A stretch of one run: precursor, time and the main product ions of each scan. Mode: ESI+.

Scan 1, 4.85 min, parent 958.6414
621.3078 (100)  958.6420 (49)  509.1868 (11)  565.2476 (9)  338.3375 (2)  453.1223 (2)
335.1731 (2)  619.3220 (1)

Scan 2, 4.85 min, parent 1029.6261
643.2889 (100)  1029.6346 (42)  622.3136 (18)  621.3135 (13)  627.3286 (5)  638.3428 (4)
639.3459 (4)  409.3206 (3)  509.1873 (2)  409.3831 (2)  638.3093 (1)  565.2485 (1)
641.2289 (1)  994.5543 (1)

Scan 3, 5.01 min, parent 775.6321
775.6257 (100)  184.0726 (31)  678.5627 (4)  616.1588 (2)  285.2362 (2)  499.4689 (2)
773.0400 (2)  481.4638 (2)  757.5305 (2)  581.4431 (1)  766.9721 (1)  185.0775 (1)
757.6415 (1)  155.1205 (1)  481.4460 (1)  678.5447 (1)  581.4084 (1)  715.4025 (1)
133.0830 (1)  602.5031 (1)  89.0624 (1)  590.5171 (1)  285.2503 (1)

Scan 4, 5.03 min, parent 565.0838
371.0542 (100)  195.0358 (26)  329.0092 (14)  565.0839 (7)  353.0439 (5)  311.0022 (4)
268.9507 (4)  116.9670 (3)  310.9865 (1)  161.0299 (1)  134.9790 (1)  159.0138 (1)

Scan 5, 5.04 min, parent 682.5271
682.5239 (100)  493.3896 (54)  383.2394 (25)  409.2616 (3)  155.1053 (2)  622.3232 (1)
264.2689 (1)  409.2335 (1)  109.1018 (1)  265.2492 (1)  135.1190 (1)  584.4399 (1)
155.1216 (1)  195.0376 (1)  146.9867 (1)  67.0553 (1)  468.3731 (1)  382.0221 (1)
377.1031 (1)  665.4789 (1)  59.0639 (1)  609.2747 (1)  584.4603 (1)  566.2405 (1)

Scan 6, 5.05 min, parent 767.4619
767.4583 (100)  443.3665 (86)  195.0355 (63)  555.4169 (37)  573.4283 (34)  116.9672 (9)
366.3353 (8)  608.5624 (7)  626.5377 (4)  749.5944 (3)  555.4559 (2)  749.5278 (2)
134.9793 (2)  647.4550 (2)  313.2747 (1)  750.4960 (1)  637.3959 (1)  149.0722 (1)
749.5587 (1)  731.3058 (1)  707.4774 (1)  707.5449 (1)

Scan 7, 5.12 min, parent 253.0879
195.0357 (100)  116.9677 (63)  59.0626 (37)  253.0886 (10)  134.9778 (4)  114.9535 (3)
88.9375 (2)  152.9879 (2)

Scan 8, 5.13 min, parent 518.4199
518.4143 (100)  100.1128 (49)  460.4106 (12)  501.3424 (8)  483.3644 (5)  459.4390 (5)
83.0842 (3)  83.0932 (1)  55.0548 (1)

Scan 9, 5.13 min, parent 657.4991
657.4986 (100)  469.3806 (25)  195.0355 (20)  581.4279 (9)  599.4430 (7)  59.0622 (6)
468.3790 (3)  392.3649 (2)  467.3655 (2)  384.2500 (1)  392.3413 (1)  116.9721 (1)
655.3704 (1)  149.0741 (1)  581.4590 (1)

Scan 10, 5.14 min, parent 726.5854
708.5703 (100)  726.5800 (80)  546.5257 (71)  262.2540 (42)  184.0713 (27)  597.4825 (18)
528.5237 (15)  564.5272 (9)  195.0411 (5)  530.5294 (4)  280.2611 (4)  264.2620 (4)
284.2914 (3)  264.2795 (3)  250.2510 (3)  681.3570 (3)  644.2805 (2)  125.0039 (2)
59.0605 (2)  528.5020 (2)  100.1150 (1)

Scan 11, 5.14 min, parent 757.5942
757.5936 (100)  59.0616 (4)  740.5269 (3)  697.5325 (3)  207.9972 (3)  739.5114 (2)
59.0698 (2)  670.4759 (1)

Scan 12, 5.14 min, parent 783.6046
783.6014 (100)  541.5373 (36)  523.5240 (26)  703.5862 (23)  540.5355 (9)  330.2712 (6)
59.0627 (4)  381.2948 (4)  598.4918 (3)  522.5175 (3)  685.5883 (3)  724.4728 (2)
766.5372 (2)  425.3429 (2)  330.2891 (2)  600.4925 (2)  765.5997 (2)  724.5106 (2)
284.2938 (1)  184.0725 (1)  339.2881 (1)  765.5158 (1)  766.5040 (1)  256.2651 (1)
624.5218 (1)  522.5447 (1)  493.3824 (1)  267.2805 (1)

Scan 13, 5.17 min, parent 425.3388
425.3402 (100)  59.0637 (12)  195.0387 (3)  407.3777 (3)  88.0795 (2)  239.1522 (2)
284.3012 (2)  271.9369 (2)  149.1371 (1)  109.1046 (1)  240.1492 (1)  60.0669 (1)
100.1101 (1)  98.9794 (1)

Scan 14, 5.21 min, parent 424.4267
424.4234 (100)  59.0623 (95)  239.1514 (33)  195.0340 (18)  407.3224 (15)  279.1552 (11)
149.0202 (9)  408.2986 (6)  89.0615 (4)  109.1021 (4)  407.2968 (4)  407.3444 (4)
177.1157 (4)  363.9970 (4)  133.0833 (3)  85.0340 (3)  129.0887 (2)  407.2441 (2)

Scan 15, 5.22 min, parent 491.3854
491.3832 (100)  59.0620 (52)  195.0337 (14)  100.1133 (9)  414.3093 (6)  431.3453 (4)
125.1070 (3)

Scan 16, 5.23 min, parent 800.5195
523.4722 (100)  720.5534 (53)  313.2709 (41)  541.4708 (33)  285.2419 (32)  703.5875 (15)
541.5267 (13)  184.0766 (11)  620.5908 (9)  742.5126 (9)  523.5204 (7)  703.5193 (7)
606.4439 (7)  280.2575 (6)  703.5413 (5)  541.5007 (5)  184.0683 (5)  701.5143 (5)
615.4945 (5)  525.7898 (4)  620.5170 (3)  339.2976 (3)  337.2677 (3)  541.5449 (3)
264.2676 (3)  798.0468 (3)  783.5527 (3)  782.5259 (3)

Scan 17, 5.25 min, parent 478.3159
100.1124 (100)  59.0618 (29)  88.0782 (26)  223.0633 (26)  195.0382 (18)  100.1238 (17)
314.9952 (15)  83.0841 (12)  149.0257 (10)  306.2805 (8)  174.1532 (6)

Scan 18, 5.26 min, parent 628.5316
195.0358 (100)  388.2802 (85)  355.0692 (80)  370.2670 (30)  610.4495 (25)  371.1001 (25)
253.1947 (20)  133.0886 (19)  223.0636 (18)  281.0488 (17)  498.3930 (17)  370.2928 (16)
352.2673 (16)  415.2516 (12)  196.0368 (12)  445.1155 (11)  177.1137 (10)  611.1715 (8)
271.2171 (8)  145.1047 (8)  59.0626 (7)  267.0005 (6)  207.0365 (5)  353.2393 (5)
335.2408 (5)  307.2376 (4)  611.4559 (4)  299.2401 (3)

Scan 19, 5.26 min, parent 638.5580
638.5521 (100)  621.3066 (88)  509.1821 (23)  621.5248 (23)  565.2455 (13)  313.3096 (9)
453.1182 (7)  255.2684 (6)  335.1816 (5)  223.0510 (4)  371.3502 (2)  71.0871 (2)
85.1033 (2)  175.1314 (2)  117.0939 (2)  271.2050 (1)  279.1112 (1)  233.1740 (1)
197.2244 (1)  241.1942 (1)  205.0478 (1)  429.3881 (1)  59.0502 (1)

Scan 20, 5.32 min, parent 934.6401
934.6362 (100)  749.4246 (41)  693.3621 (27)  527.2997 (22)  637.2996 (19)  731.4148 (18)
805.4864 (15)  471.2373 (13)  581.2372 (13)  675.3516 (12)  415.1749 (10)  619.2886 (8)
563.2266 (6)  861.5493 (5)  639.4241 (5)  583.3614 (5)  787.4764 (4)  843.5368 (3)
899.6025 (2)  917.6124 (2)  931.6406 (1)  219.1739 (1)

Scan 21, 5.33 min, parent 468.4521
468.4540 (100)  59.0622 (70)  283.1791 (8)  433.2986 (5)  381.3089 (4)  127.1119 (4)
177.1104 (3)  141.0885 (2)

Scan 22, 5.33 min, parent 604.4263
195.0353 (100)  604.4288 (32)  116.9679 (10)  134.9760 (4)  427.3685 (2)  184.0746 (2)

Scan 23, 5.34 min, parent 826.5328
549.4893 (100)  746.5756 (73)  313.2746 (43)  567.4964 (31)  311.2585 (29)  184.0722 (19)
808.5840 (17)  567.5438 (13)  584.5514 (11)  809.5299 (8)  632.4462 (8)  339.2927 (7)
729.6020 (7)  566.5344 (6)  809.5893 (5)  425.4096 (5)  729.5594 (5)  285.2410 (4)
590.4718 (4)  808.6336 (4)  808.6680 (4)  767.4981 (4)  643.5171 (4)  729.6263 (4)
566.5601 (3)  124.9986 (3)  631.4444 (3)  608.4702 (3)

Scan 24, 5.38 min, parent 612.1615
281.0499 (100)  355.0693 (95)  612.1659 (72)  297.0826 (54)  223.0634 (34)  207.0311 (21)
487.0543 (17)  595.1517 (17)  299.0629 (14)  594.4622 (10)  267.0005 (9)  595.1270 (9)
371.1004 (8)  184.0724 (8)  373.0774 (7)  186.0813 (7)  185.0753 (7)  457.0147 (7)
428.9765 (5)  593.4673 (5)  104.1092 (3)  475.0067 (3)  594.5508 (3)  593.4570 (3)
187.0789 (3)  487.0802 (3)  299.0797 (2)  73.0479 (2)

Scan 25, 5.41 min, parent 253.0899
195.0353 (100)  116.9675 (70)  59.0625 (44)  253.0890 (9)  134.9777 (5)  114.9520 (3)
152.9904 (3)  88.9377 (3)

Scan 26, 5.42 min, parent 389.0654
195.0354 (100)  116.9678 (27)  371.0534 (19)  389.0636 (6)  134.9785 (4)  152.9891 (2)
329.0084 (2)

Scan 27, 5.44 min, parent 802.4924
608.4647 (100)  802.4915 (20)  184.0731 (11)  590.4519 (3)  661.5414 (1)  784.5935 (1)

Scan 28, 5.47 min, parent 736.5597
678.5022 (100)  595.4685 (25)  184.0733 (21)  309.2492 (2)  540.4662 (1)  282.2741 (1)
719.5504 (1)  339.2901 (1)  283.2819 (1)

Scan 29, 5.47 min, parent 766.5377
623.5016 (100)  766.5384 (62)  749.5120 (14)  337.2726 (8)  706.4314 (8)  577.5086 (6)
339.2881 (5)  313.2741 (4)  625.5099 (3)  428.2610 (2)  748.5349 (2)  184.0744 (2)
764.0850 (2)  653.4417 (1)  708.5372 (1)  679.5033 (1)  269.2249 (1)  445.2680 (1)
183.0423 (1)

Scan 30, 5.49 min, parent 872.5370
678.5031 (100)  872.5313 (30)  184.0730 (17)  687.6192 (2)  687.6390 (1)  596.5551 (1)
725.4473 (1)  775.5932 (1)

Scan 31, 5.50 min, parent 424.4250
59.0630 (100)  424.4258 (36)  407.3324 (4)  239.1447 (2)  379.2131 (2)  239.1573 (2)
149.0307 (1)

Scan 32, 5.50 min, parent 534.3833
195.0358 (100)  88.0763 (15)  116.9660 (11)  439.1187 (4)  473.9603 (3)  199.1615 (1)
152.9935 (1)

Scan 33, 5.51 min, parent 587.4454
457.3839 (100)  569.4335 (54)  587.4484 (29)  380.3541 (21)  195.0348 (17)  149.0730 (8)
261.1306 (4)  309.3100 (3)  569.4615 (2)  116.9698 (2)  85.1025 (1)  184.0945 (1)

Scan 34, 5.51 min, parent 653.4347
653.4389 (100)  119.0854 (25)  608.4656 (5)  635.4654 (3)  184.0707 (2)  359.1078 (2)
283.2641 (2)  425.3919 (1)  104.1088 (1)  119.1180 (1)  195.0358 (1)  385.2974 (1)
133.0628 (1)

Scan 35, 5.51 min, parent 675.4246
675.4229 (100)  184.0736 (78)  657.5374 (10)  264.2685 (4)  195.0381 (4)  265.2749 (4)
495.4906 (3)  492.4904 (2)  673.3764 (2)  229.2373 (1)

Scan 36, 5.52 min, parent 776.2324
776.2314 (100)  355.0696 (54)  371.1007 (49)  445.1192 (30)  429.0889 (29)  281.0504 (24)
341.0173 (23)  741.1923 (19)  503.1059 (17)  266.9988 (9)  297.0821 (8)  223.0629 (8)
519.1392 (7)  415.0375 (3)  389.1108 (3)  207.0315 (3)  591.5236 (3)  299.0614 (2)
147.0652 (2)  221.0841 (2)  359.0284 (1)  184.0725 (1)  725.1613 (1)  149.0446 (1)
73.0484 (1)  324.9869 (1)  590.5131 (1)  167.0528 (1)

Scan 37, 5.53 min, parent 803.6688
803.6595 (100)  509.4927 (86)  609.4648 (82)  706.5784 (79)  527.5024 (74)  786.5349 (34)
285.2429 (28)  184.0733 (26)  313.2735 (16)  608.4689 (12)  429.3701 (9)  704.5243 (6)
574.4529 (3)  786.5895 (3)  185.0765 (2)  785.6492 (2)  689.5651 (2)  591.4659 (2)
591.4510 (2)  623.6239 (1)  769.5031 (1)  786.7360 (1)  438.3592 (1)  340.3602 (1)
186.0763 (1)  195.0373 (1)  104.1054 (1)  662.4905 (1)

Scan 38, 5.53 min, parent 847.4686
750.5822 (100)  195.0353 (18)  830.5363 (12)  401.1944 (6)  587.5370 (2)  679.5010 (2)
662.6010 (2)  408.2795 (2)  409.2812 (2)  586.5276 (2)  116.9683 (2)  767.5440 (1)
706.5505 (1)  711.6100 (1)  184.0716 (1)  789.6371 (1)  787.4930 (1)  587.5171 (1)

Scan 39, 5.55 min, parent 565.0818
371.0547 (100)  195.0351 (23)  329.0092 (11)  565.0780 (6)  310.9924 (5)  116.9680 (4)
353.0441 (3)  268.9504 (3)  369.8674 (3)

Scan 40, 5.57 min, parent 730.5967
730.5935 (100)  712.5971 (65)  550.5453 (20)  654.5282 (16)  264.2683 (15)  265.2708 (12)
532.5297 (10)  184.0734 (10)  549.5481 (7)  492.4803 (6)  587.4920 (5)  495.4012 (5)
266.2767 (4)  59.0627 (4)  711.5860 (4)  369.2336 (4)  339.2875 (3)  474.4613 (3)
548.5404 (3)  283.2762 (3)  534.5423 (3)  185.0754 (2)  672.5354 (2)  710.5815 (2)
252.2638 (2)  481.4060 (2)  549.5287 (2)  547.4575 (2)

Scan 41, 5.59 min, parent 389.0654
195.0360 (100)  116.9682 (26)  371.0532 (21)  389.0646 (6)  134.9789 (4)  152.9895 (2)

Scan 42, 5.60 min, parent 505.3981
505.3958 (100)  59.0623 (89)  195.0381 (8)  447.3703 (3)

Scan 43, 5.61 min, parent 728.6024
710.5889 (100)  184.0727 (56)  548.5394 (38)  264.2674 (27)  599.5008 (17)  530.5240 (14)
566.5500 (6)  282.2780 (2)  669.4461 (2)  726.1682 (2)  532.5441 (2)  252.2688 (2)
124.9997 (2)  313.2725 (2)  726.2277 (1)  185.0770 (1)  339.2867 (1)  523.4636 (1)
711.4811 (1)

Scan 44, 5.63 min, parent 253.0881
195.0353 (100)  116.9678 (70)  59.0626 (42)  253.0891 (9)  134.9785 (7)  114.9521 (4)
88.9378 (2)  152.9873 (2)  193.0019 (2)

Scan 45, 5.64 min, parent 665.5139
665.5080 (100)  550.4940 (69)  648.4924 (54)  59.0627 (14)  368.2598 (14)  522.4540 (7)
366.2437 (7)  524.4815 (5)  386.2732 (5)  386.3065 (5)  384.2786 (4)  76.0213 (4)
195.0367 (4)  133.0837 (4)  431.3735 (3)  237.0830 (3)  384.2385 (3)  338.2496 (3)
656.9083 (3)  237.0954 (2)  340.2657 (2)  137.1341 (2)  545.3423 (1)  366.2527 (1)

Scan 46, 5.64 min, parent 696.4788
679.4575 (100)  696.4836 (56)  119.0855 (11)  661.4529 (7)  545.3775 (7)  411.3117 (5)
133.0651 (3)  581.5560 (2)  59.0679 (1)

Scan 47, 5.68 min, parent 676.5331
676.5349 (100)  184.0735 (34)  616.1702 (27)  282.2791 (17)  550.4872 (15)  659.4760 (8)
658.5128 (5)  405.2651 (4)  185.0758 (3)  448.3241 (3)  254.2501 (2)  389.2690 (2)
658.6000 (2)  641.5295 (2)  331.2288 (1)  313.2204 (1)  658.5583 (1)  557.1434 (1)
86.0961 (1)  308.2881 (1)  658.6290 (1)

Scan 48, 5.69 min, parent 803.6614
803.6555 (100)  184.0716 (21)  704.5143 (16)  609.4686 (6)  577.5140 (4)  744.4772 (2)
785.6568 (1)  608.4644 (1)  219.1755 (1)  527.5079 (1)  745.5374 (1)  706.5700 (1)
786.5369 (1)  620.4659 (1)  185.0758 (1)  285.2294 (1)  618.5559 (1)  614.5179 (1)
649.5205 (1)  801.0681 (1)  609.3875 (1)  771.5539 (1)  768.6059 (1)

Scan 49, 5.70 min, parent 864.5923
587.5375 (100)  679.5545 (48)  847.5663 (33)  806.5586 (31)  678.5581 (10)  604.5306 (8)
677.5497 (6)  184.0749 (4)  805.5339 (3)  805.5727 (3)  195.0404 (2)  340.2820 (1)

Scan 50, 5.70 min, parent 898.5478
704.5194 (100)  898.5506 (33)  184.0725 (13)  730.5273 (3)  638.5650 (2)  638.5526 (2)
703.5626 (1)  704.6077 (1)

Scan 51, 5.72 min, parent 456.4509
456.4538 (100)  59.0626 (66)  358.9582 (56)  368.2967 (38)  344.9371 (35)  232.9789 (28)
398.3269 (27)  292.0198 (17)  330.9306 (14)  421.4031 (12)  149.0258 (10)  119.0825 (9)
439.3673 (8)  421.2663 (8)  85.0289 (5)  385.2989 (4)  383.3289 (4)  374.9939 (4)
71.0896 (2)

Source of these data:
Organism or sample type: Mus musculus
This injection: strain: BKS (C57BLKS/J); genotype: wild type; method: QTOF positive mode; treatment: high-fat diet (54% kcal lard); material: sciatic nerve; time: 36 weeks of age
Study: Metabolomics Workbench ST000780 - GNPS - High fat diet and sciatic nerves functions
